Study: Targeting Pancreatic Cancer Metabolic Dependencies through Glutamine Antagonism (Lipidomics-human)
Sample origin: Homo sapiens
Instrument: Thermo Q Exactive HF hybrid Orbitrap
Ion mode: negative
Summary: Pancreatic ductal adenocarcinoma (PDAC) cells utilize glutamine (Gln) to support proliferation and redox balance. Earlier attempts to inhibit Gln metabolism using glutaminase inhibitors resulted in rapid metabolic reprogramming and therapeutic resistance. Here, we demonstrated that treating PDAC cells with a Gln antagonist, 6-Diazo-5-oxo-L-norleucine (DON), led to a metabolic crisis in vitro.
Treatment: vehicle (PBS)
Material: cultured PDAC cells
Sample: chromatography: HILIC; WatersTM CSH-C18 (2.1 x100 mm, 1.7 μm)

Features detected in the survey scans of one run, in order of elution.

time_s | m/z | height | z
177 | 319.0962 | 3.2e4 | -
177 | 108.0189 | 3.2e4 | -
177 | 407.2191 | 2.5e4 | -
177 | 174.0774 | 2.2e4 | -
177 | 162.0780 | 2.0e4 | -
177 | 86.0234 | 1.9e4 | -
177 | 117.0193 | 1.8e4 | -
177 | 174.0664 | 1.8e4 | -
178 | 450.2612 | 1.0e5 | 1
178 | 182.0087 | 1.0e5 | -
178 | 556.3234 | 8.3e4 | 1
178 | 106.0205 | 8.2e4 | -
178 | 171.0666 | 7.1e4 | -
178 | 211.0756 | 6.8e4 | -
178 | 409.2345 | 4.1e4 | -
178 | 125.8988 | 4.0e4 | -
178 | 177.0776 | 3.5e4 | -
178 | 542.3442 | 3.2e4 | -
178 | 141.1018 | 2.3e4 | -
180 | 198.0698 | 7.2e4 | -
180 | 195.0147 | 5.1e4 | -
180 | 554.3074 | 3.9e4 | -
180 | 379.7524 | 2.0e4 | -
180 | 381.2030 | 1.9e4 | -
182 | 116.9272 | 8.7e4 | -
183 | 163.0616 | 9.6e4 | -
183 | 105.0443 | 7.8e4 | -
183 | 227.1068 | 4.4e4 | -
183 | 78.9578 | 4.0e4 | -
183 | 205.1592 | 2.7e4 | -
183 | 146.0717 | 2.4e4 | -
183 | 134.0710 | 2.1e4 | -
184 | 438.2976 | 5.5e4 | 1
184 | 77.7558 | 3.3e4 | -
184 | 171.1382 | 2.6e4 | -
184 | 74.9925 | 2.4e4 | -
184 | 164.0810 | 2.0e4 | -
186 | 121.5338 | 5.3e4 | -
186 | 108.0385 | 3.8e4 | -
186 | 77.7897 | 2.7e4 | -
186 | 528.2929 | 1.9e4 | -
186 | 68.0130 | 1.9e4 | -
186 | 97.0392 | 1.8e4 | -
187 | 195.0288 | 3.7e4 | -
187 | 187.0065 | 2.3e4 | -
187 | 185.1172 | 2.2e4 | -
187 | 198.0706 | 2.0e4 | -
188 | 225.0066 | 5.7e4 | -
188 | 129.0906 | 5.5e4 | -
188 | 121.4910 | 5.3e4 | -
188 | 165.0403 | 3.1e4 | -
188 | 121.0285 | 2.3e4 | -
188 | 237.1123 | 2.1e4 | -
190 | 121.5345 | 6.1e4 | -
190 | 77.7790 | 4.2e4 | -
190 | 246.1126 | 4.1e4 | -
190 | 190.0732 | 3.2e4 | -
190 | 134.0597 | 2.1e4 | -
191 | 279.0322 | 9.7e4 | 1
191 | 213.0546 | 7.2e4 | -
191 | 211.0758 | 3.4e4 | -
191 | 182.0926 | 3.2e4 | -
191 | 197.0597 | 2.2e4 | -
191 | 612.3660 | 1.9e4 | -
191 | 506.2339 | 1.9e4 | -
192 | 165.0145 | 5.6e4 | -
192 | 171.1015 | 3.7e4 | -
192 | 136.0507 | 3.0e4 | -
192 | 228.1590 | 2.4e4 | -
192 | 175.0963 | 2.0e4 | -
194 | 93.0492 | 6.6e4 | -
194 | 110.0348 | 5.8e4 | -
194 | 93.0167 | 4.4e4 | -
194 | 200.1290 | 3.9e4 | -
194 | 185.0268 | 2.7e4 | -
194 | 143.1069 | 2.4e4 | -
194 | 281.1019 | 1.9e4 | -
195 | 77.7794 | 6.1e4 | -
195 | 301.1198 | 4.4e4 | -
195 | 182.0456 | 3.9e4 | -
195 | 165.0551 | 3.3e4 | -
195 | 182.0442 | 3.1e4 | -
195 | 155.0697 | 3.0e4 | -
195 | 167.0187 | 2.5e4 | -
195 | 77.7846 | 2.1e4 | -
195 | 77.7336 | 1.8e4 | -
197 | 121.4890 | 8.9e4 | -
197 | 115.0749 | 7.3e4 | -
197 | 77.7553 | 7.2e4 | -
197 | 121.5102 | 7.1e4 | -
197 | 300.1803 | 5.9e4 | -
197 | 77.7447 | 4.9e4 | -
197 | 125.8987 | 4.7e4 | -
197 | 148.0513 | 4.7e4 | -
197 | 172.0622 | 3.9e4 | -
197 | 274.1068 | 3.8e4 | -
197 | 214.9655 | 3.2e4 | -
197 | 201.0771 | 3.1e4 | -
197 | 219.9828 | 2.9e4 | -
197 | 486.2211 | 2.8e4 | -
197 | 161.0457 | 2.5e4 | -
197 | 77.7832 | 2.5e4 | -
197 | 220.0971 | 2.1e4 | -
197 | 184.0619 | 2.0e4 | -
197 | 126.0294 | 1.9e4 | -
197 | 112.7227 | 1.8e4 | -
198 | 121.5320 | 1.1e5 | -
198 | 77.7780 | 8.3e4 | -
198 | 77.7897 | 5.9e4 | -
198 | 121.4869 | 5.8e4 | -
198 | 77.7433 | 5.7e4 | -
198 | 77.7543 | 5.6e4 | -
198 | 121.4661 | 5.3e4 | -
198 | 283.1173 | 4.6e4 | -
198 | 486.0347 | 4.2e4 | -
198 | 77.7885 | 3.2e4 | -
198 | 121.5305 | 3.2e4 | -
198 | 77.7671 | 2.5e4 | -
198 | 216.1086 | 2.3e4 | -
198 | 199.0061 | 2.3e4 | -
200 | 121.4899 | 1.1e5 | -
200 | 121.5338 | 9.9e4 | -
200 | 107.9330 | 3.3e4 | -
200 | 185.0813 | 2.8e4 | -
200 | 229.0833 | 2.0e4 | -
201 | 77.7560 | 9.0e4 | -
201 | 77.7565 | 8.2e4 | -
201 | 77.7789 | 8.2e4 | -
201 | 121.5117 | 7.5e4 | -
201 | 125.8987 | 6.6e4 | -
201 | 113.2695 | 6.2e4 | -
201 | 77.7448 | 5.4e4 | -
201 | 121.5566 | 5.3e4 | -
201 | 121.4679 | 4.6e4 | -
201 | 486.0496 | 4.0e4 | -
201 | 94.9625 | 3.9e4 | -
201 | 77.7905 | 3.4e4 | -
201 | 119.9419 | 2.9e4 | -
201 | 77.8013 | 2.6e4 | -
201 | 77.7330 | 2.5e4 | -
201 | 121.5454 | 2.2e4 | -
201 | 229.9349 | 1.9e4 | -
202 | 135.0436 | 9.9e4 | -
202 | 105.9348 | 8.0e4 | -
202 | 486.0427 | 6.4e4 | -
202 | 121.5552 | 5.7e4 | -
202 | 172.9567 | 5.5e4 | -
202 | 132.8663 | 3.8e4 | -
202 | 121.5221 | 3.5e4 | -
202 | 147.0263 | 3.4e4 | -
202 | 485.8632 | 2.8e4 | -
202 | 77.7728 | 2.4e4 | -
202 | 205.1586 | 2.2e4 | -
202 | 88.0390 | 2.2e4 | -
202 | 196.0097 | 2.2e4 | -
202 | 134.8631 | 2.1e4 | -
202 | 220.1920 | 1.8e4 | -
204 | 77.7792 | 8.2e4 | -
204 | 77.7571 | 7.5e4 | -
204 | 156.9423 | 4.5e4 | -
204 | 94.9915 | 2.9e4 | -
204 | 220.1779 | 2.7e4 | -
204 | 191.1065 | 2.1e4 | -
204 | 121.5236 | 2.0e4 | -
204 | 248.9720 | 2.0e4 | -
204 | 214.0190 | 1.8e4 | -
205 | 121.5121 | 6.4e4 | -
205 | 77.7904 | 4.3e4 | -
205 | 199.0258 | 3.9e4 | -
205 | 134.0345 | 3.7e4 | -
205 | 136.0150 | 3.0e4 | -
205 | 162.0658 | 2.9e4 | -
205 | 170.9955 | 2.8e4 | -
205 | 157.0854 | 2.4e4 | -
205 | 485.8716 | 2.2e4 | -
205 | 121.4459 | 2.0e4 | -
205 | 77.7678 | 1.9e4 | -
206 | 151.0386 | 8.9e4 | 1
206 | 121.4903 | 7.8e4 | -
206 | 77.7789 | 6.8e4 | -
206 | 112.6999 | 6.2e4 | -
206 | 77.7567 | 6.0e4 | -
206 | 77.7453 | 4.1e4 | -
206 | 94.9962 | 3.5e4 | -
206 | 137.0227 | 3.0e4 | -
206 | 111.0073 | 2.8e4 | -
206 | 131.0698 | 2.7e4 | -
206 | 167.0565 | 2.1e4 | -
206 | 77.7572 | 2.0e4 | -
207 | 151.0391 | 1.0e5 | 1
207 | 135.0441 | 7.0e4 | -
207 | 169.0973 | 4.6e4 | -
207 | 91.0363 | 3.7e4 | -
207 | 171.0108 | 2.7e4 | -
209 | 128.0343 | 3.2e4 | -
209 | 165.0540 | 3.2e4 | -
210 | 136.0498 | 4.0e4 | -
210 | 121.0047 | 3.6e4 | -
210 | 94.9629 | 3.6e4 | -
210 | 171.0670 | 3.1e4 | -
